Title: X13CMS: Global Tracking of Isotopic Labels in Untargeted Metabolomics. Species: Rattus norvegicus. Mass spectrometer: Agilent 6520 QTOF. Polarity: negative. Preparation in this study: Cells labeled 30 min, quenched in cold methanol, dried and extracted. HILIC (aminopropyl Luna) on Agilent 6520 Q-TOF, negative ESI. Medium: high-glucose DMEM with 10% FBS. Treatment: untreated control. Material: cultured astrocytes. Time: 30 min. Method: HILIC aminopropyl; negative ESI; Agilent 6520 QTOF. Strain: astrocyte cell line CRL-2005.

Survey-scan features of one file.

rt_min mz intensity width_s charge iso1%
23.26 258.995 1.0e4 6 - -
23.26 313.050 9.3e3 5 - -
23.28 274.968 6.7e3 4 - -
23.32 275.106 1.1e4 21 - -
23.32 269.085 5.9e3 23 - -
23.36 266.074 7.1e3 25 - -
23.36 322.962 3.7e3 21 - -
23.37 116.972 1.1e4 20 - -
23.37 300.110 2.9e3 22 - -
23.39 231.062 8.8e3 28 - -
23.39 118.966 5.6e3 18 - -
23.39 306.986 3.8e3 19 - -
23.40 315.109 5.4e3 20 - -
23.42 132.946 5.1e3 17 - -
23.42 145.062 3.4e3 103 - -
23.42 104.036 3.4e3 63 - -
23.42 385.164 3.2e3 20 - -
23.42 155.063 2.8e3 54 - -
23.42 221.051 2.4e3 40 - -
23.43 131.081 5.5e3 44 - -
23.43 240.047 4.9e3 45 - -
23.45 224.994 6.7e3 29 - -
23.45 268.913 2.5e3 22 - -
23.46 174.105 5.8e3 42 - -
23.46 209.002 4.1e3 22 - -
23.48 215.049 2.7e3 19 - -
23.50 249.033 3.2e3 30 - -
23.50 233.059 2.6e3 28 - -
23.51 292.969 2.9e3 27 - -
23.53 194.986 5.1e3 44 - -
23.54 332.141 3.4e3 43 - -
23.56 210.959 3.8e3 47 - -
23.59 212.007 3.6e3 4 - -
23.62 294.922 3.1e3 15 - -
23.65 144.974 3.4e3 39 - -
23.65 240.965 3.0e3 30 - -
23.67 325.050 3.9e3 58 - -
23.68 262.973 3.5e3 45 - -
23.71 257.065 1.2e4 56 - -
23.71 308.949 2.9e3 42 - -
23.71 100.964 2.4e3 55 - -
23.73 364.875 2.6e3 8 - -
23.75 137.035 5.3e3 52 - -
23.78 278.946 4.5e3 47 - -
23.78 294.919 3.9e3 47 - -
23.78 238.023 2.4e3 55 - -
23.79 186.918 2.5e3 51 - -
23.81 238.931 3.1e3 51 - -
23.82 270.880 5.8e3 46 - -
23.82 309.077 2.9e3 55 - -
23.84 120.927 6.3e3 56 - -
23.84 286.859 2.4e3 19 - -
23.86 222.048 6.9e3 54 - -
23.90 84.991 4.8e3 63 - -
23.90 393.036 2.6e3 50 - -
23.92 231.068 3.4e3 10 - -
23.93 322.892 3.3e3 35 - -
23.95 254.905 5.4e3 49 - -
23.95 362.907 2.9e3 45 - -
24.00 189.039 1.0e4 42 1 10
24.03 212.921 3.7e3 45 - -
24.06 301.236 3.6e3 81 - -
24.06 354.845 2.9e3 43 - -
24.06 256.904 2.6e3 53 - -
24.11 336.877 2.8e3 24 - -
24.11 236.937 2.7e3 24 - -
24.11 316.946 2.6e3 22 - -
24.12 196.946 1.2e4 39 - -
24.12 332.919 6.3e3 32 - -
24.12 140.985 3.8e3 12 - -
24.12 186.032 2.4e3 51 - -
24.12 404.861 2.3e3 19 - -
24.12 282.906 2.3e3 19 - -
24.14 338.867 4.4e3 40 - -
24.14 252.912 3.0e3 25 - -
24.14 448.835 2.5e3 33 - -
24.15 248.959 9.4e3 39 - -
24.15 113.988 4.9e3 52 - -
24.15 296.884 4.5e3 40 - -
24.15 516.819 3.0e3 36 - -
24.15 500.843 3.0e3 30 - -
24.17 364.869 5.4e3 34 - -
24.17 320.899 3.1e3 31 - -
24.17 46.003 2.7e3 66 - -
24.18 432.857 3.6e3 34 - -
24.18 313.168 3.2e3 84 - -
24.18 236.939 3.0e3 46 - -
24.18 484.866 2.4e3 33 - -
24.20 280.907 1.2e4 38 - -
24.20 302.062 1.1e4 18 1 15
24.20 130.958 7.7e3 49 - -
24.20 348.894 7.2e3 34 - -
24.20 370.049 5.2e3 16 1 17
24.20 354.077 3.3e3 14 - -
24.20 88.040 2.4e3 27 - -
24.23 91.004 5.3e3 37 - -
24.23 284.142 4.8e3 46 - -
24.23 256.078 2.4e3 8 - -
24.25 416.881 3.3e3 36 - -
24.29 369.126 4.6e3 15 - -
24.31 363.944 6.9e3 13 - -
24.31 415.956 3.3e3 12 - -
24.31 317.939 3.1e3 13 - -
24.31 499.917 2.5e3 11 - -
24.32 431.930 5.1e3 11 - -
24.34 264.008 9.6e3 14 - -
24.34 331.995 4.3e3 12 - -
24.34 447.906 3.7e3 13 - -
24.34 379.919 2.9e3 8 - -
24.34 530.940 2.8e3 12 - -
24.34 515.891 2.4e3 8 - -
24.36 201.967 1.0e4 37 - -
24.36 347.969 8.2e3 12 - -
24.36 233.978 4.6e3 28 - -
24.36 385.098 2.9e3 16 - -
24.36 301.970 2.9e3 17 - -
24.36 598.927 2.4e3 11 - -
24.37 279.982 9.2e3 13 - -
24.37 295.957 4.6e3 12 - -
24.37 514.968 4.0e3 12 - -
24.37 498.990 2.6e3 12 - -
24.39 431.005 6.7e3 16 - -
24.39 218.003 3.3e3 31 - -
24.39 462.955 2.4e3 8 - -
24.40 446.980 6.4e3 15 - -
24.40 378.995 5.8e3 23 - -
24.40 203.964 4.7e3 35 - -
24.40 324.126 3.3e3 40 - -
24.40 368.964 2.9e3 28 - -
24.42 352.988 4.6e3 25 - -
24.42 415.030 2.5e3 9 - -
24.43 363.018 9.1e3 24 - -
24.43 597.998 2.9e3 21 - -
24.45 187.990 7.1e3 37 - -
24.45 347.044 6.8e3 27 - -
24.45 514.040 4.8e3 23 - -
24.45 144.975 4.0e3 63 - -
24.46 256.021 5.7e3 39 - -
24.46 361.984 3.4e3 28 - -
24.46 377.959 3.4e3 12 - -
24.46 258.077 2.7e3 18 - -
24.48 530.016 4.3e3 23 - -
24.48 447.052 3.8e3 23 - -
24.50 462.027 8.0e3 23 - -
24.50 278.024 5.7e3 37 - -
24.50 317.013 3.9e3 34 - -
24.50 281.063 2.7e3 26 - -
24.51 764.069 2.9e3 22 - -
24.53 293.998 5.5e3 32 - -
24.53 613.049 5.4e3 22 - -
24.53 445.019 4.1e3 26 - -
24.53 460.995 4.1e3 27 - -
24.53 519.986 2.9e3 23 - -
24.53 459.963 2.4e3 29 - -
24.54 302.143 4.1e3 27 - -
24.54 504.009 3.4e3 14 - -
24.54 309.975 2.4e3 9 - -
24.56 597.076 5.7e3 21 - -
24.56 542.996 3.1e3 22 - -
24.56 528.051 2.6e3 11 - -
24.56 629.018 2.4e3 21 - -
24.57 305.083 4.4e3 39 - -
24.59 430.080 9.4e3 22 - -
24.59 150.016 7.7e3 43 - -
24.59 377.032 6.2e3 26 - -
24.59 224.022 5.0e3 47 - -
24.59 393.006 3.6e3 16 - -
24.59 339.119 2.8e3 38 - -
24.61 340.104 9.8e3 37 - -
24.61 308.094 3.8e3 40 - -
24.61 612.011 2.4e3 13 - -
24.62 144.065 5.1e3 37 - -
24.62 301.040 2.5e3 22 - -
24.64 391.976 4.6e3 35 - -
24.64 475.008 4.5e3 27 - -
24.64 227.014 4.5e3 27 - -
24.64 459.035 4.1e3 23 - -
24.64 354.120 3.6e3 33 - -
24.64 374.043 2.5e3 12 - -
24.65 314.116 5.3e3 40 - -
24.65 165.991 4.2e3 45 - -
24.65 544.023 3.1e3 21 - -
24.65 528.056 2.6e3 15 - -
24.67 361.059 4.9e3 25 - -
24.67 557.010 2.6e3 20 - -
24.68 228.006 5.5e3 37 - -
24.68 503.986 2.6e3 7 - -
24.70 376.000 4.5e3 36 - -
24.72 323.987 3.5e3 36 - -
24.73 458.001 2.4e3 37 - -
24.75 308.013 9.0e3 37 - -
24.75 321.055 2.9e3 33 - -
24.76 421.963 2.4e3 39 - -
24.78 503.976 2.8e3 7 - -
24.79 374.041 2.7e3 41 - -
24.81 232.019 2.9e3 35 - -
24.82 292.039 8.6e3 38 - -
24.82 390.015 6.4e3 36 - -
24.84 405.989 5.5e3 38 - -
24.84 473.978 3.5e3 39 - -
